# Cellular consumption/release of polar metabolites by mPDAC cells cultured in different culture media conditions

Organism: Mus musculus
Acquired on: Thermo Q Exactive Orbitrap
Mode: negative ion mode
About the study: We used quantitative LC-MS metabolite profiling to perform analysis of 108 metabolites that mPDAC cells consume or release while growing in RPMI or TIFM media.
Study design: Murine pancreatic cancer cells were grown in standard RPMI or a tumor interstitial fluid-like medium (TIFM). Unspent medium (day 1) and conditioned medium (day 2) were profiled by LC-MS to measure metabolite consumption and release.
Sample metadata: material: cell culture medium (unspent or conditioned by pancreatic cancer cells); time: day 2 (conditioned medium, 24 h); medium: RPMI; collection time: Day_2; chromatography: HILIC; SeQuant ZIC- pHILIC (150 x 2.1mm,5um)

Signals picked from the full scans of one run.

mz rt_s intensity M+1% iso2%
172.936 782 2.0e4 - -
307.047 783 4.2e4 - -
343.014 783 2.0e4 - -
94.993 784 7.6e4 - -
115.004 784 3.1e4 - -
638.055 784 3.0e4 - -
215.067 784 2.7e4 - -
334.101 784 2.5e4 - -
159.067 784 2.0e4 - -
172.966 785 5.0e4 - -
306.050 786 6.3e4 - -
383.028 786 5.9e4 - -
172.971 786 4.4e4 - -
157.088 786 2.2e4 - -
237.952 788 4.0e4 - -
135.031 788 2.4e4 - -
115.922 788 2.2e4 - -
138.021 788 2.1e4 - -
72.994 788 2.0e4 - -
83.037 788 1.9e4 - -
172.967 790 5.9e4 - -
865.180 790 2.2e4 - -
175.963 790 2.1e4 - -
134.866 790 1.9e4 - -
662.401 791 2.1e4 - -
352.112 791 2.0e4 - -
172.980 791 2.0e4 - -
315.930 792 2.1e4 - -
173.963 792 2.1e4 - -
94.994 794 7.4e4 - -
184.063 794 2.5e4 - -
215.965 794 2.1e4 - -
172.951 795 6.3e4 - -
142.918 795 3.7e4 - -
293.893 795 3.5e4 - -
164.037 795 1.9e4 - -
127.949 795 1.9e4 - -
136.938 796 2.9e4 - -
553.818 796 2.5e4 - -
189.042 796 1.9e4 - -
436.138 797 1.1e5 - -
330.864 797 4.2e4 - -
115.004 797 4.2e4 - -
127.898 797 1.9e4 - -
340.933 798 2.1e4 - -
118.042 798 2.1e4 - -
372.974 798 1.9e4 - -
154.967 800 7.8e4 - -
262.955 800 4.8e4 - -
335.028 800 2.1e4 - -
172.971 801 4.8e4 - -
270.927 801 2.5e4 - -
127.012 801 2.5e4 - -
480.155 802 5.0e4 - -
172.949 802 2.5e4 - -
222.917 802 2.1e4 - -
170.998 803 1.6e5 - -
107.935 803 2.2e4 - -
264.910 803 2.2e4 - -
212.930 803 1.9e4 - -
115.004 805 3.7e4 - -
523.378 805 1.9e4 - -
254.884 806 1.9e5 - -
411.093 806 1.1e5 - -
311.904 806 9.3e4 - -
172.953 806 6.4e4 - -
362.061 806 3.4e4 - -
215.965 806 2.3e4 - -
408.902 806 2.0e4 - -
136.045 807 8.0e4 - -
234.916 807 2.7e4 - -
467.145 808 2.2e4 - -
133.925 808 1.9e4 - -
348.915 809 3.5e4 - -
468.110 809 3.4e4 - -
180.960 809 2.1e4 - -
119.036 809 1.9e4 - -
252.926 811 9.0e4 - -
330.904 811 3.5e4 - -
135.946 812 9.4e4 - -
288.911 812 7.1e4 - -
115.004 812 3.9e4 - -
320.898 812 3.8e4 - -
112.041 812 3.0e4 - -
325.187 812 2.9e4 - -
270.937 812 2.5e4 - -
337.901 812 2.5e4 - -
80.917 813 5.1e4 - -
211.933 813 2.7e4 - -
485.137 813 2.1e4 - -
89.043 814 2.6e4 - -
178.027 814 2.2e4 - -
159.573 814 1.9e4 - -
286.914 815 1.5e5 - -
287.914 815 2.7e4 - -
159.512 815 2.6e4 - -
364.892 815 2.4e4 - -
140.073 815 2.3e4 - -
125.902 815 2.2e4 - -
370.872 817 8.6e4 35 -
485.883 817 3.2e4 - -
662.403 817 2.4e4 - -
257.927 817 2.3e4 - -
104.004 818 3.5e4 - -
255.883 818 2.9e4 - -
343.066 818 2.1e4 - -
241.059 819 5.7e4 - -
414.879 819 4.3e4 - -
311.171 819 2.6e4 - -
448.849 819 2.3e4 - -
91.023 819 2.2e4 - -
412.094 819 2.1e4 - -
340.997 819 1.9e4 - -
140.920 820 4.3e4 - -
159.516 820 3.4e4 - -
150.032 820 2.1e4 - -
426.893 820 2.0e4 - -
256.881 820 1.9e4 - -
406.906 821 1.6e5 - -
298.916 821 6.1e4 - -
189.078 821 2.2e4 - -
474.846 821 2.2e4 - -
272.924 821 2.1e4 - -
209.936 823 6.9e4 - -
553.779 823 2.3e4 - -
166.959 824 7.3e4 - -
172.971 824 5.1e4 - -
194.941 824 3.8e4 - -
137.941 825 4.6e4 - -
332.899 825 2.4e4 - -
484.883 826 8.8e4 - -
228.934 826 7.3e4 - -
157.052 826 2.3e4 - -
188.941 829 1.0e5 - -
562.861 829 3.3e4 - -
252.886 830 1.8e5 - -
78.919 830 5.2e4 - -
316.850 830 4.8e4 - -
315.851 830 4.3e4 - -
294.906 830 3.9e4 - -
131.995 830 2.9e4 - -
209.069 830 2.4e4 - -
178.055 830 2.1e4 - -
388.894 830 1.9e4 - -
318.851 831 6.3e4 - -
220.938 831 3.0e4 - -
372.869 831 2.2e4 - -
489.070 831 1.9e4 - -
320.853 832 2.5e4 - -
297.919 832 1.9e4 - -
240.873 834 1.3e5 - -
312.852 834 3.6e4 - -
638.046 834 2.9e4 - -
237.873 835 8.4e4 - -
236.872 835 5.7e4 - -
104.004 835 3.6e4 - -
314.850 835 3.2e4 - -
358.883 835 2.7e4 - -
159.514 836 3.6e4 - -
236.955 837 5.6e4 - -
234.874 838 7.9e4 - -
242.875 838 4.7e4 - -
136.937 838 2.9e4 - -
391.911 838 2.6e4 - -
172.971 840 6.4e4 - -
115.004 840 4.1e4 - -
320.066 840 3.7e4 - -
94.994 841 1.1e5 - -
238.872 841 8.2e4 - -
239.873 841 4.6e4 - -
315.930 841 2.2e4 - -
151.119 842 1.4e5 - -
317.851 842 2.7e4 - -
94.990 842 2.5e4 - -
865.177 842 2.2e4 - -
123.990 842 2.1e4 - -
137.987 842 1.9e4 - -
94.978 843 8.8e4 - -
172.952 843 7.7e4 - -
229.082 843 3.7e4 - -
185.092 843 3.3e4 - -
313.188 843 2.7e4 - -
241.967 843 2.2e4 - -
83.037 843 2.0e4 - -
553.782 843 1.9e4 - -
325.086 845 5.1e4 - -
408.668 845 2.8e4 - -
241.088 845 2.6e4 - -
321.063 845 2.5e4 - -
335.004 845 2.4e4 - -
172.952 846 7.2e4 - -
172.971 846 5.5e4 - -
314.933 847 3.0e4 - -
292.894 848 1.4e5 - -
312.901 848 6.5e4 - -
423.984 848 3.0e4 - -
294.891 848 2.5e4 - -
164.037 848 2.3e4 - -
159.068 848 2.0e4 - -
122.968 849 7.7e4 - -
397.044 849 5.0e4 - -
364.892 849 2.9e4 - -
314.888 849 2.6e4 - -
340.995 849 2.3e4 - -
313.933 851 1.5e5 - -
94.994 851 1.1e5 - -
77.970 851 2.7e4 - -
172.982 851 2.4e4 - -
204.915 851 2.3e4 - -
156.068 851 1.9e4 - -
172.971 852 6.6e4 - -
134.974 852 3.3e4 - -
638.065 852 2.9e4 - -
206.952 852 2.6e4 - -
118.052 852 2.1e4 - -
162.962 853 5.7e4 - -
423.934 853 1.9e4 - -
172.953 854 8.0e4 - -
139.977 854 2.2e4 - -
865.185 854 2.0e4 - -
662.402 854 2.0e4 - -
255.883 855 2.4e4 - -
523.380 855 2.2e4 - -
136.045 858 7.3e4 - -
484.883 858 4.7e4 34 -
332.862 858 4.2e4 - -
127.012 858 2.8e4 - -
210.902 858 2.3e4 - -
414.879 858 2.1e4 - -
334.101 858 2.1e4 - -
423.941 858 1.9e4 - -
196.905 859 8.3e4 - -
398.876 859 2.6e4 - -
392.866 859 2.4e4 - -
227.131 859 2.3e4 - -
274.882 860 3.7e4 - -
407.905 860 2.8e4 - -
184.969 861 6.1e4 - -
350.863 861 5.8e4 30 29
254.921 861 2.7e4 - -
140.967 861 2.4e4 - -
354.881 861 2.1e4 - -
81.046 861 2.0e4 - -
277.934 861 2.0e4 - -
237.952 863 5.2e4 - -
159.577 863 2.1e4 - -
273.885 864 6.4e4 - -
172.967 864 6.2e4 - -
172.980 864 1.9e4 - -
94.993 865 1.2e5 - -
159.519 865 3.7e4 - -
368.874 865 2.3e4 - -
290.896 866 5.2e4 - -
159.524 866 3.5e4 - -
293.065 866 2.1e4 - -
423.985 867 2.8e4 - -
234.930 867 2.6e4 - -
215.965 867 2.4e4 - -
107.935 867 1.9e4 - -
235.080 869 6.9e4 - -
343.066 869 2.0e4 - -
668.159 870 1.9e4 - -
347.072 871 3.2e4 - -
865.168 871 2.1e4 - -
94.922 871 2.1e4 - -
94.993 872 1.1e5 - -
136.100 872 1.1e5 - -
235.923 872 2.1e4 - -
244.966 873 3.4e4 - -
340.998 873 2.3e4 - -
95.041 873 2.0e4 - -
173.097 875 7.5e4 - -
137.992 875 3.4e4 - -
173.116 875 3.2e4 - -
271.083 875 2.5e4 - -
475.166 875 2.4e4 - -
335.028 876 2.5e4 - -
353.239 877 9.0e4 - -
375.221 877 8.0e4 - -
173.113 877 7.1e4 - -
94.972 877 5.2e4 - -
543.313 877 4.0e4 - -
173.083 877 3.7e4 - -
521.331 878 1.2e5 22 -
156.079 878 8.7e4 - -
527.351 878 7.9e4 - -
201.108 878 7.0e4 - -
549.333 878 3.9e4 - -
154.063 878 3.7e4 - -
701.466 878 2.6e4 - -
409.201 878 2.3e4 - -
241.101 878 2.0e4 - -
136.100 879 1.3e5 - -
174.103 879 1.2e5 - -
169.100 879 9.8e4 - -
178.123 879 9.7e4 - -
391.183 879 4.8e4 - -
180.123 879 3.4e4 - -
583.332 879 3.3e4 - -
695.446 879 3.0e4 - -
589.352 879 2.9e4 - -
723.448 879 2.1e4 - -
347.219 880 1.8e5 15 -
369.201 880 1.5e5 14 -
94.993 880 1.4e5 - -
638.067 880 3.2e4 - -
565.296 880 2.7e4 - -
251.096 880 2.1e4 - -
94.972 882 3.1e4 - -
138.021 882 2.6e4 - -
172.971 883 6.4e4 - -
178.061 883 3.2e4 - -
95.041 883 2.1e4 - -
104.004 884 3.9e4 - -
132.087 884 3.3e4 - -
257.089 885 6.6e4 - -
397.203 885 2.5e4 - -
173.118 885 2.2e4 - -
159.460 885 2.0e4 - -
159.519 886 3.9e4 - -
134.896 890 1.9e4 - -
172.952 891 7.7e4 - -
279.071 891 4.9e4 - -
172.953 892 7.3e4 - -
301.053 892 4.1e4 - -
553.830 894 2.1e4 - -
211.099 895 2.3e4 - -
257.927 895 2.1e4 - -
314.933 895 2.0e4 - -
668.080 896 2.0e4 - -
335.035 897 2.0e4 - -
154.088 898 1.9e4 - -
136.938 900 3.3e4 - -
139.977 901 2.2e4 - -
193.913 901 2.0e4 - -
170.084 901 2.0e4 - -
172.980 901 2.0e4 - -
236.872 901 1.9e4 - -
242.875 901 1.9e4 - -
194.898 902 4.4e4 - -
115.004 902 3.6e4 - -
172.937 902 1.9e4 - -
136.045 903 4.1e4 - -
172.967 904 3.8e4 - -
312.852 905 2.0e4 - -
638.070 908 3.1e4 - -
115.922 908 2.7e4 - -
78.919 909 3.5e4 - -
662.393 909 1.9e4 - -
420.857 910 1.9e4 - -
94.994 911 1.6e5 - -
176.896 913 4.5e4 - -
194.915 913 3.4e4 - -
159.515 913 2.8e4 - -
447.851 913 2.3e4 - -
194.898 914 5.4e4 - -
137.992 914 3.2e4 - -
137.987 914 1.9e4 - -
252.926 914 1.9e4 - -
523.374 914 1.9e4 - -
865.184 915 2.1e4 - -
275.882 915 1.9e4 - -
158.945 916 2.2e4 - -
99.926 917 2.8e4 - -
553.821 917 2.0e4 - -
118.952 917 1.9e4 - -
350.863 919 2.4e5 25 16
114.935 919 1.1e5 - -
446.852 919 4.4e4 - -
448.850 919 2.0e4 - -
423.938 919 2.0e4 - -
376.863 919 2.0e4 - -
274.882 920 1.3e5 - -
291.896 920 4.0e4 - -
159.068 920 1.9e4 - -
368.874 921 6.7e4 39 -
194.900 921 4.7e4 - -
94.994 922 1.9e5 - -
290.896 922 1.6e5 - -
143.917 922 3.7e4 - -
172.967 922 3.5e4 - -
638.060 922 2.8e4 - -
270.891 924 6.5e4 - -
428.841 924 5.6e4 - -
662.400 924 2.3e4 - -
118.928 925 6.6e4 - -
553.782 925 2.0e4 - -
121.030 928 2.4e4 - -
115.005 930 4.1e4 - -
112.938 931 7.2e4 - -
172.953 931 4.1e4 - -
94.972 934 3.5e4 - -
553.828 934 2.1e4 - -
94.990 936 4.0e4 - -
94.994 937 1.7e5 - -
350.364 937 2.1e4 - -
523.372 938 1.9e4 - -
94.985 939 8.0e4 - -
94.987 939 2.1e4 - -
115.004 940 4.4e4 - -
